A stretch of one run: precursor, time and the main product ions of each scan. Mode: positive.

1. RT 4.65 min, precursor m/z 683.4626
683.4628 | 44 / 643.2919 | 164 / 623.3149 | 1000 / 622.3129 | 167 / 621.3046 | 55 /
567.2529 | 153 / 566.2507 | 64 / 511.1907 | 175 / 510.1868 | 115 / 509.1837 | 47 /
455.1273 | 40 / 454.1237 | 34 / 453.1251 | 18 / 335.1750 | 21 / 280.1167 | 18 /
279.1132 | 21 / 272.2085 | 21 / 223.0510 | 20

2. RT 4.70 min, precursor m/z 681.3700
681.3684 | 55 / 639.3193 | 18 / 622.3240 | 21 / 621.3079 | 1000 / 619.3077 | 31 /
565.2465 | 604 / 509.1839 | 578 / 453.1217 | 193 / 397.0595 | 33 / 335.1768 | 203 /
297.1240 | 16 / 279.1140 | 139 / 271.2050 | 120 / 243.1736 | 19 / 241.1942 | 25 /
223.0511 | 86 / 215.1421 | 44 / 213.1627 | 17

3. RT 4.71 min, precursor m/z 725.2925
725.2929 | 420 / 684.2333 | 237 / 683.2312 | 20 / 668.2029 | 12 / 643.2893 | 1000 /
624.3178 | 50 / 623.3175 | 22 / 622.3085 | 26 / 565.2501 | 17 / 509.1847 | 93 /
453.1213 | 55 / 397.0576 | 13 / 335.1759 | 17 / 297.1242 | 10 / 279.1125 | 20 /
271.2050 | 13 / 223.0511 | 30 / 102.1267 | 15

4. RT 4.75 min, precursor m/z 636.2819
621.3089 | 1000 / 621.2790 | 165 / 619.2955 | 488 / 618.4827 | 45 / 565.2587 | 195 /
565.2037 | 54 / 558.5055 | 86 / 509.1817 | 139 / 354.8982 | 17 / 337.1540 | 33 /
335.1776 | 50 / 271.2085 | 49 / 239.1554 | 42 / 219.1695 | 17 / 184.0735 | 68 /
179.1358 | 37 / 163.1080 | 70

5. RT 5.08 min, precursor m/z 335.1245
335.1237 | 1000 / 149.0225 | 59

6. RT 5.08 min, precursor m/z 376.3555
376.3555 | 1000 / 341.3010 | 37 / 316.9030 | 71 / 275.0094 | 33 / 274.9733 | 178 /
256.9635 | 528 / 98.9735 | 7 / 88.0731 | 6

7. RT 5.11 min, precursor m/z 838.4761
838.4783 | 1000 / 820.5855 | 265 / 782.4250 | 5 / 620.3067 | 5 / 184.0723 | 78

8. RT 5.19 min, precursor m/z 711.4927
652.4563 | 717 / 638.4481 | 517 / 528.4694 | 203 / 527.4657 | 83 / 514.4595 | 1000 /
184.0703 | 82 / 88.1121 | 49 / 59.0617 | 311

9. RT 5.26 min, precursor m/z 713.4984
713.4979 | 1000 / 695.5409 | 8 / 654.5009 | 7 / 654.4279 | 201 / 530.4346 | 19 /
444.2108 | 9 / 184.0724 | 93 / 162.9563 | 26 / 88.1120 | 9 / 86.0979 | 12

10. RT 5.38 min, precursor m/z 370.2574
370.2547 | 1000 / 361.7677 | 17 / 361.7443 | 13 / 361.2497 | 228 / 353.3386 | 67 /
335.3287 | 49 / 262.2522 | 156 / 252.1461 | 14 / 242.1359 | 14 / 240.0219 | 17 /
222.0180 | 70 / 184.0704 | 18 / 180.9537 | 41 / 175.1433 | 12 / 162.9445 | 194 /
136.9326 | 29 / 124.1200 | 25 / 118.9247 | 48

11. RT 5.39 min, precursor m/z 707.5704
707.5664 | 1000 / 689.3757 | 8 / 648.4899 | 257 / 648.0284 | 8 / 621.3469 | 13 /
524.4992 | 135 / 518.4967 | 19 / 500.4856 | 12 / 494.4878 | 14 / 280.2603 | 6 /
184.0746 | 10 / 119.0866 | 7

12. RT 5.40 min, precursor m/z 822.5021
822.5010 | 1000 / 804.5883 | 113 / 804.5456 | 9 / 766.4393 | 12 / 763.4891 | 120 /
724.5432 | 15 / 639.4957 | 65 / 604.3269 | 12 / 601.3549 | 5 / 586.3190 | 6 /
386.1657 | 13 / 368.1565 | 7 / 219.1722 | 7 / 184.0719 | 46

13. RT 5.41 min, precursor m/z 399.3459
381.2458 | 223 / 370.7545 | 165 / 370.2590 | 872 / 367.3234 | 685 / 346.3545 | 160 /
338.9709 | 1000 / 299.1638 | 297 / 256.9932 | 138 / 256.9642 | 720 / 198.9558 | 161 /
173.0969 | 150 / 143.0698 | 957 / 129.0553 | 443 / 115.0753 | 333 / 111.0423 | 712 /
101.0622 | 287 / 83.0490 | 253 / 57.0744 | 130

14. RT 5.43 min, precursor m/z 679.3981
679.4006 | 1000 / 621.3435 | 78 / 509.2056 | 20 / 186.0775 | 12 / 185.0718 | 22 /
184.0710 | 71 / 59.0750 | 22 / 59.0625 | 112

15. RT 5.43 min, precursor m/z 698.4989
698.5009 | 1000 / 696.2787 | 14 / 681.4733 | 6 / 653.4395 | 226 / 639.4532 | 65 /
638.4528 | 27 / 519.3685 | 41 / 515.4604 | 36 / 514.4610 | 17 / 413.3261 | 6 /
385.2924 | 9 / 135.0797 | 9 / 119.0843 | 107

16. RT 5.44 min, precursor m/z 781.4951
781.5005 | 1000 / 723.5401 | 820 / 722.4839 | 71 / 712.5255 | 16 / 664.4661 | 269 /
598.4911 | 25 / 540.4792 | 108 / 335.1232 | 17 / 262.0496 | 10 / 185.0746 | 11 /
184.0741 | 64 / 129.1016 | 18 / 119.0865 | 13

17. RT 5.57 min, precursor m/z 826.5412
808.5841 | 1000 / 767.4611 | 43 / 643.4677 | 48 / 184.0723 | 273

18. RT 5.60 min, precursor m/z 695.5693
695.5658 | 1000 / 693.3293 | 9 / 636.5341 | 7 / 636.4927 | 275 / 580.5378 | 12 /
512.5020 | 147 / 506.4909 | 16 / 488.4830 | 19 / 482.4903 | 21 / 280.2633 | 6

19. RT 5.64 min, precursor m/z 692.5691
692.5657 | 1000 / 674.5739 | 14 / 610.3189 | 23 / 414.2715 | 9 / 413.2626 | 18 /
302.1441 | 12 / 301.1399 | 8 / 187.0798 | 17 / 186.0779 | 97 / 185.0757 | 113 /
184.0729 | 482 / 125.0008 | 25

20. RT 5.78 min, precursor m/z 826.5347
808.5849 | 1000 / 767.4614 | 52 / 643.4697 | 59 / 184.0726 | 297

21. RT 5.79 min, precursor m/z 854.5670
854.5706 | 1000 / 836.6147 | 475 / 671.4937 | 10 / 184.0724 | 298

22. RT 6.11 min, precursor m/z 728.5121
726.1592 | 40 / 725.5553 | 67 / 669.4976 | 1000 / 669.4462 | 882 / 668.4984 | 203 /
666.4839 | 189 / 545.5068 | 445 / 545.4525 | 529 / 544.4977 | 89 / 543.4901 | 117 /
542.4910 | 389 / 523.5218 | 81 / 523.4731 | 215 / 184.0723 | 202 / 146.9809 | 243

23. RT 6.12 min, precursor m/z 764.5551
764.5585 | 1000 / 762.0808 | 7 / 751.5760 | 7 / 725.5574 | 16 / 706.5396 | 10 /
705.4861 | 13 / 623.5024 | 109 / 579.5333 | 23 / 184.0729 | 226 / 124.9998 | 6

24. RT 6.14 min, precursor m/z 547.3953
547.4006 | 1000 / 529.5057 | 30 / 413.3275 | 317 / 395.3159 | 42 / 339.2890 | 12 /
285.2759 | 15 / 267.2639 | 41 / 249.2594 | 14 / 135.0787 | 124 / 133.0642 | 32 /
129.0533 | 134 / 119.0832 | 21 / 111.0436 | 50 / 107.0836 | 22 / 97.0994 | 19 /
81.0332 | 29 / 69.0349 | 27 / 55.0574 | 16

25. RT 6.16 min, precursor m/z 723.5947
723.5953 | 1000 / 721.2505 | 10 / 664.5234 | 300 / 664.4633 | 30 / 540.5320 | 134 /
540.4784 | 25 / 534.5289 | 13 / 510.5211 | 11

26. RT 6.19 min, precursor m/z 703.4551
703.4532 | 198 / 701.3061 | 13 / 685.5632 | 26 / 184.0731 | 1000 / 124.9992 | 19

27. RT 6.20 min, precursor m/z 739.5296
737.1893 | 20 / 680.4982 | 1000 / 556.5054 | 603 / 516.5134 | 18 / 146.9810 | 23

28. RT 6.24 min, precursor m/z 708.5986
708.5980 | 1000 / 706.3392 | 13 / 187.0798 | 19 / 186.0770 | 105 / 185.0748 | 118 /
184.0729 | 441 / 124.9990 | 22 / 88.1128 | 25

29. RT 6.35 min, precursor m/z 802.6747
802.6783 | 1000 / 784.5866 | 47 / 782.5701 | 89 / 743.4767 | 66 / 731.5995 | 28 /
715.4592 | 38 / 619.4687 | 26 / 579.5309 | 41 / 527.3328 | 39 / 526.3222 | 39 /
479.3308 | 21 / 478.3287 | 67 / 220.1758 | 17 / 219.1722 | 48 / 198.0881 | 36 /
184.0720 | 470 / 124.9979 | 26 / 86.0965 | 83

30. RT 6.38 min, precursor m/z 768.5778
768.5851 | 715 / 751.5453 | 65 / 579.5327 | 1000 / 327.2876 | 21 / 184.0719 | 193

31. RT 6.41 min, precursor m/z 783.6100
781.0422 | 68 / 497.3431 | 14 / 185.0757 | 320 / 184.0729 | 1000 / 124.9998 | 45 /
86.0974 | 16

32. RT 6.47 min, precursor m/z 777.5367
777.5420 | 1000 / 775.0402 | 11 / 772.5134 | 7 / 737.4410 | 17 / 718.4818 | 15 /
664.2656 | 19 / 649.9236 | 29 / 649.4215 | 54 / 637.4211 | 14 / 576.5055 | 13 /
575.5009 | 58 / 503.3313 | 22 / 502.3281 | 148 / 490.2933 | 10 / 479.3318 | 18 /
478.3281 | 124 / 443.2552 | 10 / 184.0723 | 28

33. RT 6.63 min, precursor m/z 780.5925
778.0529 | 57 / 721.4770 | 1000 / 597.4838 | 839 / 575.5016 | 211 / 184.0728 | 409 /
146.9813 | 118

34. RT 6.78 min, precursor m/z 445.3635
445.3670 | 1000 / 428.3869 | 29 / 427.3545 | 65 / 417.3674 | 47 / 409.3502 | 37 /
385.7773 | 50 / 385.3547 | 36 / 385.2864 | 41 / 341.0192 | 34 / 307.2980 | 209 /
289.2857 | 92 / 233.2245 | 49 / 231.1376 | 91 / 221.1189 | 34 / 219.1379 | 41 /
193.0860 | 51 / 163.1461 | 41 / 139.0747 | 159

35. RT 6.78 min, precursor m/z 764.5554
764.5555 | 1000 / 762.0986 | 7 / 705.4801 | 206 / 581.4887 | 21 / 579.5329 | 127 /
559.5068 | 13 / 279.2675 | 8 / 186.0770 | 7 / 185.0748 | 6 / 184.0724 | 19 /
146.9804 | 17

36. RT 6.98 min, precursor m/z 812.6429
809.9824 | 82 / 186.0771 | 186 / 185.0756 | 459 / 184.0727 | 1000 / 124.9995 | 39

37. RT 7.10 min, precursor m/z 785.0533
783.1084 | 10 / 782.5674 | 13 / 726.4975 | 21 / 725.4940 | 22 / 522.3488 | 10 /
502.3242 | 38 / 186.0789 | 17 / 185.0755 | 143 / 184.0724 | 1000 / 125.0007 | 14 /
86.0956 | 12

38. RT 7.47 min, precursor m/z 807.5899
767.5016 | 47 / 748.5607 | 1000 / 666.4632 | 33 / 666.2835 | 40 / 665.9564 | 55 /
665.4528 | 117 / 624.5688 | 577 / 605.5507 | 108 / 507.3610 | 44 / 506.3600 | 251 /
505.3456 | 49 / 504.3430 | 309 / 184.0732 | 80

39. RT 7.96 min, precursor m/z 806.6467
806.6443 | 1000 / 804.0540 | 6 / 803.9903 | 8 / 777.5997 | 9 / 747.5225 | 11 /
747.4929 | 37 / 746.5202 | 7 / 623.6082 | 16 / 623.4984 | 17 / 604.6003 | 9 /
601.5116 | 10 / 586.5912 | 9 / 387.2827 | 7 / 315.2188 | 6 / 184.0715 | 83

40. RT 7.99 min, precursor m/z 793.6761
793.6747 | 1000 / 734.6019 | 175 / 734.5160 | 25 / 613.6102 | 9 / 610.6089 | 63 /
604.6036 | 8 / 586.5905 | 7 / 580.6002 | 9 / 264.2677 | 7 / 185.0749 | 9 /
184.0722 | 29

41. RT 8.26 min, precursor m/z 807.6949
807.6913 | 1000 / 748.6165 | 233 / 748.5589 | 11 / 748.4839 | 6 / 624.6256 | 70 /
624.5655 | 6 / 624.5016 | 9 / 594.6138 | 7 / 184.0739 | 33

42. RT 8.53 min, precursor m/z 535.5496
533.8246 | 35 / 517.5147 | 673 / 505.5096 | 85 / 503.4807 | 28 / 503.1174 | 34 /
475.2966 | 110 / 415.0409 | 22 / 363.1716 | 45 / 295.2833 | 59 / 294.2777 | 80 /
283.2838 | 113 / 282.2793 | 106 / 281.0558 | 56 / 270.2784 | 29 / 265.2707 | 826 /
264.2675 | 1000 / 253.2697 | 60 / 252.2680 | 94

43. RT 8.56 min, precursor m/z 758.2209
758.2209 | 1000 / 741.1906 | 8 / 503.1063 | 144 / 429.0875 | 89 / 415.0355 | 60 /
359.0284 | 15 / 355.0694 | 60 / 341.0167 | 77 / 326.9646 | 14 / 299.0606 | 35 /
295.1028 | 10 / 281.0498 | 170 / 266.9975 | 7 / 221.0829 | 35 / 207.0306 | 13 /
184.0721 | 45 / 149.0439 | 8 / 147.0645 | 17

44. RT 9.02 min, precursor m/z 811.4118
811.4043 | 1000 / 753.3478 | 15 / 752.5281 | 55 / 751.5450 | 15 / 709.3796 | 365 /
707.5323 | 10 / 693.3499 | 18 / 628.5340 | 42 / 627.5303 | 11 / 185.0748 | 25 /
184.0719 | 217

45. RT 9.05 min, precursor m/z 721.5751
721.5767 | 1000 / 647.4603 | 13 / 580.5341 | 12 / 451.2183 | 16 / 397.2740 | 112 /
347.2894 | 6 / 59.0616 | 21

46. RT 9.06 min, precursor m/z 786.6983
786.6954 | 580 / 784.0815 | 29 / 784.0469 | 23 / 699.5942 | 54 / 685.5535 | 136 /
184.0719 | 1000 / 88.1118 | 79

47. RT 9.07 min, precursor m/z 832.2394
832.2390 | 1000 / 815.4383 | 11 / 773.5101 | 129 / 736.6991 | 15 / 725.3547 | 12 /
649.5179 | 109 / 577.1320 | 20 / 503.1073 | 36 / 429.0887 | 59 / 415.0318 | 22 /
355.0685 | 235 / 341.0158 | 23 / 326.9608 | 13 / 281.0497 | 67 / 221.0836 | 51 /
207.0311 | 11 / 185.0759 | 14 / 184.0728 | 137

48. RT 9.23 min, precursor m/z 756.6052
756.6065 | 1000 / 754.1665 | 5 / 714.5948 | 12 / 696.5845 | 417 / 636.5335 | 8 /
633.5443 | 5 / 416.3099 | 19 / 415.3014 | 5 / 397.2910 | 33 / 373.2633 | 6 /
360.3500 | 9 / 355.2508 | 71 / 337.2404 | 250 / 184.0728 | 12

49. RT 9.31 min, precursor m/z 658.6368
658.6442 | 707 / 641.6247 | 31 / 640.6262 | 1000 / 360.3501 | 171

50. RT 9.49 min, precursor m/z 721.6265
721.6201 | 1000 / 719.1919 | 13 / 717.5994 | 18 / 704.6951 | 15 / 703.6852 | 15 /
685.5452 | 22 / 661.5366 | 15 / 643.6331 | 24 / 595.3327 | 36 / 580.5370 | 134 /
469.1973 | 19 / 451.2180 | 159 / 397.2753 | 71 / 184.0708 | 31 / 124.9403 | 14 /
59.0625 | 72

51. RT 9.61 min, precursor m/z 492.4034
492.3999 | 274 / 475.2945 | 491 / 475.1809 | 94 / 419.2327 | 132 / 397.0809 | 14 /
363.1703 | 317 / 323.1021 | 13 / 314.9224 | 13 / 307.1101 | 34 / 251.0428 | 83 /
102.1276 | 1000 / 101.1156 | 29 / 100.1140 | 50 / 88.1123 | 38

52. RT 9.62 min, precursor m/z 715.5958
715.6011 | 1000 / 697.7221 | 17 / 697.6885 | 22 / 683.6791 | 9 / 683.6317 | 22 /
679.6572 | 7 / 671.5786 | 5 / 655.6345 | 10 / 627.5995 | 10 / 552.5082 | 11 /
463.2143 | 24 / 445.2026 | 51 / 347.2570 | 23 / 329.2435 | 15 / 319.2260 | 6 /
184.0759 | 5

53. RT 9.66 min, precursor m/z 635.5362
635.5347 | 1000 / 618.4240 | 31 / 617.6268 | 21 / 617.5949 | 15 / 617.5563 | 10 /
617.4544 | 9 / 603.5733 | 13 / 585.5984 | 8 / 575.7563 | 7 / 575.5796 | 26 /
575.2823 | 7 / 575.1588 | 10 / 547.5146 | 10 / 267.1933 | 144 / 189.1648 | 14 /
149.1293 | 9 / 133.0850 | 7 / 81.0723 | 15

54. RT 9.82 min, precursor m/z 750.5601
750.5565 | 1000 / 748.1683 | 29 / 733.6219 | 45 / 691.6003 | 13 / 649.5423 | 6 /
630.6222 | 6 / 463.2930 | 26 / 221.0466 | 7 / 185.0741 | 10 / 88.1124 | 114

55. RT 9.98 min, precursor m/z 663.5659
663.5665 | 1000 / 661.4323 | 5 / 646.6547 | 6 / 645.6406 | 10 / 631.6402 | 8 /
607.3900 | 97 / 561.9268 | 7 / 551.3275 | 74 / 543.9048 | 5 / 526.8979 | 21 /
525.8962 | 8 / 495.2641 | 87 / 439.2039 | 35 / 383.1372 | 8 / 369.3483 | 10 /
295.2235 | 126

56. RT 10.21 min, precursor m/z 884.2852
884.2813 | 1000 / 867.7423 | 188 / 866.8300 | 70 / 625.5171 | 128 / 612.8849 | 134 /
611.8745 | 164 / 611.4991 | 97 / 599.5027 | 159 / 597.4872 | 95 / 589.5124 | 105 /
587.5001 | 102 / 585.4857 | 119 / 581.8289 | 96 / 580.8264 | 258 / 579.8223 | 323 /
575.4990 | 107 / 565.5196 | 97 / 563.5015 | 509

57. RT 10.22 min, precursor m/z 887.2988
887.2980 | 1000 / 870.7659 | 22 / 827.7409 | 16 / 827.6617 | 16 / 614.8937 | 209 /
613.8924 | 91 / 605.5187 | 18 / 602.5208 | 20 / 590.5251 | 32 / 589.5140 | 16 /
588.5146 | 16 / 583.8370 | 20 / 582.8365 | 436 / 581.8344 | 227 / 580.8293 | 40 /
566.5055 | 22 / 565.5053 | 18 / 564.5021 | 18

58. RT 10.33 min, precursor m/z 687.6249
687.6246 | 1000 / 685.4287 | 15 / 669.6199 | 10 / 369.3508 | 104 / 319.2246 | 26

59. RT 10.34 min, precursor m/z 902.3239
902.3228 | 1000 / 885.7918 | 13 / 884.8428 | 9 / 629.5283 | 13 / 614.8925 | 29 /
613.8893 | 237 / 612.8850 | 43 / 605.5353 | 17 / 603.5287 | 21 / 602.5211 | 25 /
601.5039 | 15 / 598.8657 | 43 / 597.8622 | 584 / 596.8657 | 49 / 581.5310 | 11 /
580.5243 | 23 / 578.5212 | 11 / 184.0741 | 11

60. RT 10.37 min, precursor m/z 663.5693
663.5667 | 1000 / 661.4760 | 6 / 661.4495 | 24 / 607.3909 | 82 / 603.2540 | 8 /
551.3215 | 50 / 544.9064 | 11 / 543.9245 | 9 / 543.9054 | 11 / 495.2621 | 100 /
439.2080 | 29 / 383.1485 | 10 / 370.3526 | 55 / 369.3485 | 92 / 295.2231 | 191 /
243.2099 | 10 / 217.1932 | 7 / 147.1154 | 7

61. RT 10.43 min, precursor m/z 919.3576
919.3465 | 1000 / 916.3839 | 14 / 615.8990 | 86 / 614.8942 | 684 / 613.8907 | 492 /
612.8857 | 51

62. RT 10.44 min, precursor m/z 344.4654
328.0824 | 216 / 327.2004 | 512 / 327.0768 | 1000 / 327.0093 | 169 / 285.1633 | 252 /
284.1585 | 29 / 262.9850 | 565 / 251.0580 | 81 / 251.0485 | 27 / 215.0218 | 112 /
187.0322 | 70 / 177.1115 | 68 / 171.0793 | 89 / 133.0838 | 186 / 91.0542 | 49 /
90.1267 | 32 / 89.0599 | 64 / 88.1123 | 32

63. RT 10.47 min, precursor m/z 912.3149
912.3162 | 1000 / 905.7580 | 115 / 895.7775 | 35 / 894.8657 | 19 / 625.5179 | 39 /
613.8922 | 18 / 613.5192 | 21 / 612.8845 | 65 / 611.8804 | 103 / 611.5031 | 14 /
610.8708 | 158 / 609.8658 | 222 / 608.8596 | 233 / 607.8528 | 168 / 606.8508 | 20 /
603.5367 | 19 / 591.5342 | 96 / 565.5195 | 19

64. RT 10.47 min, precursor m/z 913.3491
896.7800 | 36 / 895.8701 | 44 / 626.5206 | 32 / 614.8977 | 21 / 614.5219 | 31 /
613.8897 | 124 / 612.8857 | 293 / 611.8785 | 488 / 610.8724 | 773 / 609.8661 | 1000 /
608.8597 | 772 / 607.8536 | 79 / 604.5402 | 22 / 594.5538 | 17 / 592.5369 | 109 /
591.5351 | 64 / 565.5197 | 25 / 287.2368 | 19

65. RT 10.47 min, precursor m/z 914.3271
914.3292 | 1000 / 911.3781 | 9 / 897.7847 | 5 / 615.5362 | 6 / 614.8964 | 8 /
613.8915 | 63 / 612.8859 | 137 / 611.8793 | 261 / 610.8731 | 360 / 609.8665 | 295 /
608.8597 | 32 / 607.8558 | 6 / 593.5480 | 11 / 592.5414 | 7

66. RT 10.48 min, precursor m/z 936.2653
936.2609 | 1000 / 921.7892 | 17 / 921.2961 | 440 / 918.8864 | 19 / 918.8076 | 17 /
876.7182 | 14 / 876.5591 | 7 / 652.5442 | 18 / 651.5441 | 6 / 632.8450 | 18 /
630.9359 | 20 / 616.9036 | 14 / 615.9054 | 8 / 615.8926 | 12 / 614.8992 | 8 /
613.8862 | 12 / 612.8810 | 12 / 611.8796 | 15

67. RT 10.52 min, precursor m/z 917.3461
917.3469 | 1000 / 614.8940 | 26 / 613.8912 | 323 / 612.8849 | 589 / 611.8793 | 45

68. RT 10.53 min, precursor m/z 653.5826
653.5808 | 1000 / 651.4766 | 17 / 370.3554 | 57 / 369.3507 | 70 / 339.3000 | 14 /
285.2390 | 207 / 284.2346 | 8 / 265.2448 | 9 / 219.2135 | 6 / 203.1769 | 5 /
175.1461 | 9 / 161.1300 | 13 / 147.1145 | 12 / 135.1145 | 12 / 133.1004 | 12 /
121.0992 | 7 / 109.1039 | 6

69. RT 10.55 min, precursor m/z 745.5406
745.5464 | 1000 / 727.7234 | 32 / 727.7062 | 19 / 727.6396 | 13 / 713.7180 | 43 /
709.7139 | 26 / 671.6498 | 19 / 641.7993 | 18 / 604.5309 | 12 / 377.1985 | 61 /
369.3518 | 154 / 335.1886 | 32 / 317.1780 | 393 / 316.1898 | 17 / 203.1803 | 15 /
184.0736 | 121 / 147.1145 | 16 / 135.1171 | 25

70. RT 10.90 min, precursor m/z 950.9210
932.9202 | 76 / 871.7657 | 1000 / 868.9851 | 11 / 666.6589 | 36 / 665.6615 | 21 /
601.5115 | 308 / 582.5353 | 14 / 581.5361 | 33 / 580.5311 | 24 / 579.5294 | 414 /
565.5084 | 15 / 253.2490 | 19 / 102.1274 | 241 / 102.0915 | 20 / 100.1119 | 47 /
88.1122 | 15

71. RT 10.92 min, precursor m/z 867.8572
865.0223 | 13 / 580.5358 | 1000 / 579.5327 | 677 / 578.6675 | 12 / 566.5195 | 19 /
253.2513 | 19

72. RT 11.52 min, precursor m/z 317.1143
317.1135 | 1000 / 299.2021 | 24 / 299.1573 | 30 / 298.9003 | 24 / 274.9753 | 205 /
274.8928 | 35 / 258.2520 | 34 / 257.0077 | 39 / 256.9650 | 540 / 215.0658 | 26 /
214.9817 | 41 / 214.9530 | 51 / 196.9448 | 24 / 172.9460 | 28 / 98.9748 | 90 /
88.1111 | 70 / 88.0747 | 26 / 80.9463 | 35

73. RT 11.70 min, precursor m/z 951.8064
951.8141 | 1000 / 692.6660 | 12 / 691.6439 | 6 / 678.6470 | 49 / 677.6482 | 9 /
671.5742 | 16 / 669.5563 | 262 / 664.6287 | 5 / 650.6166 | 53 / 649.6095 | 19 /
608.5682 | 7 / 580.5368 | 30 / 579.5332 | 16 / 566.5162 | 9 / 565.5154 | 6 /
552.5082 | 8 / 537.4935 | 5 / 301.2122 | 8

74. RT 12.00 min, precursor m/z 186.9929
186.9932 | 259 / 169.9653 | 357 / 145.9649 | 20 / 145.0952 | 73 / 127.9554 | 289 /
127.0853 | 16 / 123.0794 | 13 / 113.9410 | 19 / 110.9533 | 16 / 105.0299 | 11 /
104.9921 | 1000 / 88.0224 | 58 / 85.9458 | 34 / 83.0868 | 11 / 67.9357 | 10 /
55.0562 | 24

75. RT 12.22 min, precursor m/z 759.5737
759.5734 | 1000 / 699.4802 | 7 / 185.0759 | 27 / 184.0724 | 198

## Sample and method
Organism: Ovis aries
Run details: material: plasma; dose: high; treatment: gestational BPA
Study: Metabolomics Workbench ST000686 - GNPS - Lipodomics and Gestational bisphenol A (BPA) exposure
